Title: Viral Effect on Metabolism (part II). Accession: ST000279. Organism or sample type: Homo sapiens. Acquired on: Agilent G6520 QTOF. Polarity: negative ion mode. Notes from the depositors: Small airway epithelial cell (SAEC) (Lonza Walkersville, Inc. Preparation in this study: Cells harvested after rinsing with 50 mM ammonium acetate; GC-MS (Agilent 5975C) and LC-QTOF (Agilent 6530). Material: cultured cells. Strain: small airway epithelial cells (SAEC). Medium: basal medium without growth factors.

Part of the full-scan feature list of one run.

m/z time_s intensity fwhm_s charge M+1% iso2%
265.147 138 1.0e7 9 1 14 6
293.178 138 3.5e6 9 1 16 6
221.027 138 1.3e6 10 1 12 5
235.043 138 8.1e5 10 1 14 6
311.168 138 4.9e5 9 1 19 6
321.210 138 4.0e5 9 1 18 7
325.184 138 3.9e5 9 1 19 7
207.012 138 2.4e5 9 1 11 6
607.263 138 9.2e4 11 1 29 11
339.199 138 8.7e4 9 1 21 -
261.059 138 8.5e4 10 1 17 -
347.167 138 6.1e4 10 1 23 -
247.043 138 5.6e4 10 1 18 -
239.075 138 4.1e4 11 1 16 -
227.073 138 3.4e4 10 1 14 8
361.183 138 3.0e4 10 1 27 14
635.294 138 2.9e4 9 1 33 16
563.143 138 2.8e4 9 1 28 12
185.027 138 2.6e4 10 1 12 8
183.012 138 2.6e4 10 1 20 -
309.171 138 2.3e4 10 1 23 -
157.066 138 2.1e4 8 1 14 -
305.140 138 1.8e4 7 1 18 -
307.178 138 1.8e4 8 - - -
281.134 138 1.8e4 10 1 19 -
577.159 138 1.7e4 9 1 29 15
263.072 138 1.7e4 10 1 19 -
283.138 138 1.6e4 10 1 19 -
333.157 138 1.5e4 11 1 26 -
251.131 138 1.5e4 10 1 15 -
275.074 138 1.4e4 10 1 25 -
269.136 138 1.3e4 11 - - -
255.105 138 1.2e4 10 1 14 -
171.085 138 1.1e4 5 - - -
337.206 138 9.5e3 8 1 24 -
537.196 138 7.8e3 8 1 33 -
653.285 138 7.5e3 10 1 40 -
549.132 138 7.1e3 10 - - -
308.186 138 5.8e3 9 - - -
215.033 139 2.2e4 11 - - -
143.051 139 6.8e3 8 - - -
609.340 139 6.1e3 6 1 40 -
982.991 141 7.0e4 13 1 21 4
966.997 141 5.9e4 14 1 19 4
966.000 141 4.8e4 16 - - -
996.011 141 2.5e4 19 1 24 6
940.001 141 1.3e4 11 1 19 -
1033.988 141 1.1e4 175 - - -
794.547 141 1.1e4 5 1 45 30
955.971 141 8.5e3 14 - - -
120.037 141 7.8e3 166 - - -
125.008 141 7.3e3 10 - - -
818.582 142 3.3e4 5 - - -
820.572 142 2.5e4 4 1 54 26
846.595 142 1.5e4 5 - - -
793.542 142 1.3e4 7 - - -
804.602 142 1.1e4 5 - - -
806.588 142 8.1e3 5 1 64 -
780.570 142 6.7e3 4 - - -
848.599 142 5.7e3 8 - - -
761.578 143 2.6e4 5 - - -
790.555 143 2.3e4 5 1 52 -
816.574 143 1.8e4 5 1 53 -
844.604 143 1.6e4 5 - - -
762.570 143 1.4e4 4 - - -
776.576 143 1.1e4 4 1 54 96
788.545 143 6.8e3 5 1 47 -
233.155 144 2.5e4 4 1 21 -
253.075 146 9.5e3 337 - - -
367.105 148 1.7e4 6 1 14 -
404.105 148 1.3e4 7 1 16 -
343.114 148 1.1e4 63 - - -
607.263 149 2.5e4 7 1 28 -
766.538 152 1.1e4 8 1 44 -
768.552 152 9.9e3 10 1 49 -
750.542 153 1.9e4 10 1 47 -
752.557 153 1.8e4 11 1 46 27
740.522 153 1.6e4 11 1 44 -
748.527 153 1.3e4 10 1 50 -
742.538 154 4.7e4 11 1 44 -
724.527 154 2.9e4 11 1 48 -
722.511 154 1.8e4 10 1 44 -
342.113 155 4.7e4 54 - - -
726.542 155 2.6e4 13 1 47 -
208.072 155 2.4e4 347 - - -
716.521 156 2.9e4 12 1 40 11
696.496 156 8.2e3 11 1 46 -
714.506 157 4.0e4 10 1 43 -
698.511 157 3.0e4 10 1 42 -
728.556 157 1.0e4 15 1 42 -
209.070 157 9.3e3 344 1 12 -
385.073 157 7.2e3 64 - - -
207.070 158 1.8e5 344 - - -
700.527 158 7.2e4 11 1 41 14
688.491 158 1.5e4 10 1 38 16
171.103 158 6.4e3 244 - - -
672.496 159 3.4e4 9 1 41 17
686.476 159 1.0e4 9 1 42 -
247.058 159 6.6e3 18 - - -
1042.643 160 8.8e3 12 1 58 25
